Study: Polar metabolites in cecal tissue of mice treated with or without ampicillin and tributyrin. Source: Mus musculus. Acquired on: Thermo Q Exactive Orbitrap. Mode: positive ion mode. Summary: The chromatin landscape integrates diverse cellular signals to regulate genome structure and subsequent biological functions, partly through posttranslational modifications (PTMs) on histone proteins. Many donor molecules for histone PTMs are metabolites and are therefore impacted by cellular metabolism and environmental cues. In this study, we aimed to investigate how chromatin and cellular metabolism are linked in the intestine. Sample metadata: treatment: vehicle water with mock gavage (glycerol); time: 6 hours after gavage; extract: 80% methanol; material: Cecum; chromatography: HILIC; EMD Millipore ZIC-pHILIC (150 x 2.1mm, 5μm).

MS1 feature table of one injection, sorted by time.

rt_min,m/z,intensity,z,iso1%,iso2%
4.22,573.487,8.9e4,-,-,-
4.24,145.985,7.5e4,-,-,-
4.24,137.071,6.0e4,-,-,-
4.24,103.955,5.5e4,-,-,-
4.25,597.487,2.1e5,-,-,-
4.25,602.522,2.1e5,-,-,-
4.25,652.536,8.3e4,-,-,-
4.27,235.913,2.3e5,-,-,-
4.28,864.568,7.6e4,-,-,-
4.28,850.545,5.5e4,1,48,-
4.30,233.915,2.6e5,-,-,-
4.30,190.053,1.1e5,-,-,-
4.31,852.558,3.8e5,1,51,-
4.31,603.534,3.5e5,-,-,-
4.31,861.546,2.0e5,-,-,-
4.31,549.487,6.7e4,-,-,-
4.33,276.196,2.5e5,-,-,-
4.33,120.065,7.4e4,-,-,-
4.33,299.149,6.2e4,-,-,-
4.33,158.154,5.8e4,-,-,-
4.34,840.573,3.3e5,1,51,17
4.34,454.389,3.1e5,-,-,-
4.34,835.532,3.0e5,-,-,-
4.34,577.519,2.8e5,1,41,-
4.34,854.571,1.6e5,-,-,-
4.34,815.560,1.5e5,-,-,-
4.34,584.262,6.6e4,-,-,-
4.34,594.449,5.5e4,-,-,-
4.36,100.076,4.1e5,-,-,-
4.36,208.154,6.3e4,-,-,-
4.36,74.071,5.6e4,-,-,-
4.37,576.506,3.5e5,-,-,-
4.37,721.584,1.5e5,-,-,-
4.37,506.348,1.3e5,1,34,-
4.37,534.380,1.1e5,-,-,-
4.39,204.105,3.6e5,-,-,-
4.39,72.975,9.0e4,-,-,-
4.40,585.270,3.1e5,-,-,-
4.40,839.561,3.0e5,-,-,-
4.40,810.525,1.5e5,-,-,-
4.40,834.528,1.1e5,-,-,-
4.40,455.392,1.1e5,-,-,-
4.40,855.575,6.2e4,-,-,-
4.43,786.529,9.4e4,-,-,-
4.43,663.453,6.9e4,-,-,-
4.45,64.016,2.9e5,-,-,-
4.46,453.377,1.9e5,-,-,-
4.46,811.529,7.9e4,-,-,-
4.49,586.273,1.3e5,-,-,-
4.49,720.576,8.8e4,-,-,-
4.49,605.549,7.2e4,1,58,-
4.49,808.510,7.0e4,-,-,-
4.51,356.080,3.3e5,1,17,-
4.51,60.081,1.0e5,-,-,-
4.52,452.373,6.4e5,-,-,-
4.54,260.132,1.7e5,1,16,-
4.54,258.116,6.3e4,-,-,-
4.58,428.374,3.7e5,1,31,-
4.58,94.065,5.7e4,-,-,-
4.61,139.112,1.3e5,-,-,-
4.61,580.433,2.3e5,1,38,-
4.61,762.528,9.7e4,-,-,-
4.61,787.530,6.6e4,-,-,-
4.61,722.588,6.4e4,-,-,-
4.64,408.311,5.2e5,1,25,-
4.64,122.027,2.0e5,-,-,-
4.64,450.358,2.2e5,1,33,-
4.64,502.157,1.6e5,-,-,-
4.67,550.386,4.7e5,-,-,-
4.67,552.402,4.4e5,1,36,-
4.67,572.370,2.2e5,1,25,-
4.67,446.326,2.0e5,1,26,-
4.67,566.453,8.8e4,-,-,-
4.70,124.087,3.5e5,1,8,6
4.70,190.144,1.7e5,-,-,-
4.70,126.022,1.5e5,-,-,-
4.70,414.358,7.4e4,-,-,-
4.70,264.126,6.2e4,-,-,-
4.70,562.327,3.8e5,1,35,-
4.70,570.356,2.4e5,1,26,-
4.70,470.131,2.2e5,1,25,-
4.70,735.458,8.7e4,-,-,-
4.73,235.108,2.7e5,1,15,-
4.73,206.139,2.0e5,1,9,-
4.73,422.326,1.4e5,1,30,-
4.73,282.137,8.9e4,-,-,-
4.73,182.129,7.5e4,-,-,-
4.73,108.081,6.1e4,-,-,-
4.73,398.241,5.9e4,-,-,-
4.73,336.184,5.6e4,-,-,-
4.73,302.305,5.5e4,-,-,-
4.73,122.096,5.3e4,-,-,-
4.73,538.386,6.4e5,1,32,-
4.73,500.304,1.9e5,-,-,-
4.73,538.422,1.3e5,-,-,-
4.73,475.325,9.5e4,-,-,-
4.76,331.205,3.2e5,1,20,-
4.76,245.186,1.3e5,-,-,-
4.76,386.326,1.1e5,-,-,-
4.76,190.090,7.4e4,-,-,-
4.76,132.011,5.4e4,-,-,-
4.76,548.371,6.7e5,1,39,-
4.76,534.295,5.1e5,-,-,-
4.76,464.283,1.6e5,-,-,-
4.76,550.341,1.3e5,-,-,-
4.76,707.428,1.3e5,-,-,-
4.79,236.095,4.2e5,-,-,-
4.79,72.975,2.2e5,-,-,-
4.79,396.311,2.1e5,-,-,-
4.79,333.263,1.4e5,-,-,-
4.79,79.041,1.4e5,-,-,-
4.79,348.274,1.2e5,-,-,-
4.79,216.069,1.1e5,-,-,-
4.79,394.295,9.4e4,-,-,-
4.79,288.290,9.0e4,-,-,-
4.79,297.242,5.7e4,-,-,-
4.79,542.324,7.1e5,1,39,-
4.79,508.340,6.1e5,1,25,-
4.79,506.361,4.7e5,-,-,-
4.79,473.326,3.1e5,-,-,-
4.79,490.353,2.1e5,-,-,-
4.79,466.354,1.7e5,-,-,-
4.82,226.180,6.7e5,1,15,-
4.82,168.113,6.6e5,-,-,-
4.82,124.052,5.0e5,1,8,-
4.82,218.085,4.8e5,-,-,-
4.82,344.279,3.9e5,1,21,-
4.82,370.295,3.5e5,1,23,-
4.82,350.163,3.1e5,-,-,-
4.82,150.058,3.0e5,1,11,-
4.82,231.170,2.6e5,-,-,-
4.82,206.085,2.4e5,-,-,-
4.82,247.167,2.4e5,-,-,-
4.82,97.040,2.1e5,-,-,-
4.82,148.097,2.1e5,-,-,-
4.82,161.092,2.0e5,-,-,-
4.82,304.158,2.0e5,-,-,-
4.82,164.082,1.7e5,-,-,-
4.82,343.295,1.6e5,-,-,-
4.82,124.043,1.4e5,-,-,-
4.82,368.279,1.3e5,-,-,-
4.82,302.196,1.3e5,-,-,-
4.82,80.049,1.3e5,-,-,-
4.82,249.170,1.2e5,-,-,-
4.82,407.279,9.2e4,-,-,-
4.82,305.186,9.1e4,-,-,-
4.82,227.128,9.0e4,-,-,-
4.82,144.066,8.5e4,-,-,-
4.82,346.259,8.4e4,-,-,-
4.82,195.138,8.3e4,-,-,-
4.82,87.044,8.1e4,-,-,-
4.82,220.100,7.5e4,-,-,-
4.82,181.097,7.4e4,-,-,-
4.82,327.217,7.3e4,-,-,-
4.82,213.148,6.8e4,-,-,-
4.82,317.189,6.8e4,-,-,-
4.82,159.113,6.5e4,-,-,-
4.82,337.237,6.5e4,-,-,-
4.82,295.227,6.1e4,-,-,-
4.82,331.248,6.1e4,-,-,-
4.82,255.065,5.7e4,-,-,-
4.82,155.081,5.7e4,-,-,-
4.82,800.603,6.3e5,-,-,-
4.82,504.308,5.9e5,1,40,-
4.82,591.318,5.3e5,1,49,-
4.82,858.620,4.9e5,1,43,-
4.82,574.278,4.1e5,-,-,-
4.82,536.335,4.1e5,-,-,-
4.82,498.288,3.5e5,-,-,-
4.82,452.313,3.4e5,-,-,-
4.82,484.282,3.3e5,-,-,-
4.82,538.350,3.2e5,-,-,-
4.82,470.384,2.5e5,-,-,-
4.82,870.583,2.3e5,-,-,-
4.82,548.262,2.0e5,-,-,-
4.82,587.286,1.1e5,-,-,-
4.82,460.281,9.0e4,-,-,-
4.84,160.097,4.5e5,-,-,-
4.84,375.289,4.3e5,1,29,-
4.84,147.076,3.2e5,-,-,-
4.84,316.248,2.8e5,-,-,-
4.84,258.243,2.8e5,-,-,-
4.84,230.175,2.7e5,-,-,-
4.84,339.268,2.3e5,1,33,-
4.84,416.337,2.2e5,-,-,-
4.84,373.274,2.0e5,1,31,-
4.84,303.171,1.9e5,1,26,-
4.84,212.164,1.8e5,-,-,-
4.84,314.232,1.6e5,-,-,-
4.84,154.086,1.4e5,-,-,-
4.84,154.050,1.3e5,-,-,-
4.84,157.097,1.2e5,-,-,-
4.84,342.264,1.1e5,-,-,-
4.84,228.269,1.0e5,-,-,-
4.84,389.268,1.0e5,-,-,-
4.84,169.097,1.0e5,-,-,-
4.84,309.206,9.7e4,-,-,-
4.84,136.039,9.4e4,-,-,-
4.84,362.253,9.3e4,-,-,-
4.84,318.300,8.5e4,-,-,-
